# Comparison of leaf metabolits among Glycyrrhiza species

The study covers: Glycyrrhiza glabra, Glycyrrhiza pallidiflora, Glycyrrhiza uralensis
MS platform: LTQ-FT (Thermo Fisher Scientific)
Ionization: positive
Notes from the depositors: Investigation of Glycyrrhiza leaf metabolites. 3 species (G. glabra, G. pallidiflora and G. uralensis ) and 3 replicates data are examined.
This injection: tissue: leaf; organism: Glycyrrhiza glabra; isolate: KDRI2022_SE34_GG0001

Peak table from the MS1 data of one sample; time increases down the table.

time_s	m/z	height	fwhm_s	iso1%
1974	919.251	2.9e4	12	-
1974	628.261	2.7e4	12	-
1974	633.216	2.5e4	10	-
1979	591.169	8.9e4	10	-
1979	423.165	6.2e4	5	-
1979	569.165	4.9e4	10	26
1981	445.147	1.1e5	10	23
1981	434.116	3.8e4	5	-
1981	632.228	3.3e4	9	-
1981	440.179	3.0e4	10	-
1981	261.112	2.7e4	7	-
1983	827.262	4.3e4	10	42
1984	737.191	1.1e5	9	29
1984	433.100	6.6e4	13	24
1984	715.197	5.6e4	9	35
1984	535.237	5.3e4	12	-
1984	530.281	4.2e4	19	24
1984	371.168	2.9e4	7	-
1984	271.188	2.5e4	44	-
1986	433.109	5.6e4	11	-
1986	715.174	5.5e4	13	42
1986	949.239	5.5e4	12	38
1986	671.183	4.3e4	12	-
1986	737.178	2.4e4	12	-
1988	629.185	1.1e5	12	41
1988	689.170	7.9e4	11	43
1988	857.273	7.5e4	15	35
1988	949.203	5.3e4	10	49
1988	971.245	4.7e4	12	43
1988	379.039	2.9e4	27	-
1988	715.225	2.8e4	10	-
1989	235.181	1.1e5	14	-
1992	635.198	2.5e4	12	-
1995	609.218	3.3e4	12	-
1995	810.400	3.1e4	33	-
1996	669.203	7.4e4	14	43
1996	463.218	5.5e4	11	-
1996	503.193	4.2e4	10	-
1996	741.238	4.2e4	12	-
1996	519.208	3.9e4	11	-
1996	536.234	3.5e4	14	-
1996	541.190	3.4e4	10	-
1996	503.203	3.3e4	10	-
1996	691.185	3.3e4	10	-
1996	736.282	3.1e4	7	-
1996	481.228	2.7e4	10	-
1996	272.086	2.5e4	11	-
1998	507.150	4.1e4	8	-
2000	431.162	1.0e5	7	-
2000	262.115	3.1e4	5	-
2002	235.181	9.5e4	11	-
2002	211.579	6.6e4	7	-
2002	442.139	5.9e4	7	-
2002	211.582	4.9e4	14	-
2002	220.096	4.3e4	9	42
2002	654.221	4.0e4	18	-
2002	864.312	3.4e4	14	-
2003	533.129	5.8e4	11	-
2003	869.294	2.8e4	16	-
2003	865.359	2.5e4	14	-
2004	846.312	7.3e4	12	35
2004	585.210	6.3e4	12	-
2004	683.259	5.0e4	12	58
2004	211.585	3.5e4	5	-
2004	865.300	2.9e4	14	-
2004	1029.358	2.7e4	9	-
2006	211.583	6.8e4	12	-
2006	747.272	5.5e4	12	-
2006	449.107	4.6e4	7	-
2006	607.200	3.0e4	10	-
2006	292.609	2.9e4	9	-
2007	261.108	1.3e5	16	16
2007	845.276	1.2e5	12	47
2007	431.162	1.1e5	11	40
2007	1267.480	9.3e4	12	77
2007	431.175	9.1e4	12	35
2007	1007.377	8.9e4	12	61
2007	220.092	8.6e4	18	30
2007	683.239	7.6e4	12	52
2007	1284.507	7.3e4	10	54
2007	431.172	6.8e4	16	47
2007	679.321	5.6e4	16	40
2007	602.245	5.1e4	10	-
2007	220.096	4.4e4	16	-
2007	433.653	4.3e4	16	65
2007	287.444	4.2e4	16	45
2007	431.167	4.0e4	16	66
2007	211.584	3.7e4	9	-
2007	387.144	3.7e4	10	-
2007	220.097	3.7e4	13	-
2007	433.649	3.7e4	16	77
2007	303.123	3.0e4	8	-
2007	431.154	2.5e4	9	-
2008	868.292	1.4e5	18	-
2008	261.110	9.1e4	16	23
2008	1075.377	8.3e4	12	114
2008	211.580	7.9e4	12	15
2008	442.139	7.6e4	10	60
2008	433.640	5.8e4	16	52
2008	1289.462	5.4e4	14	101
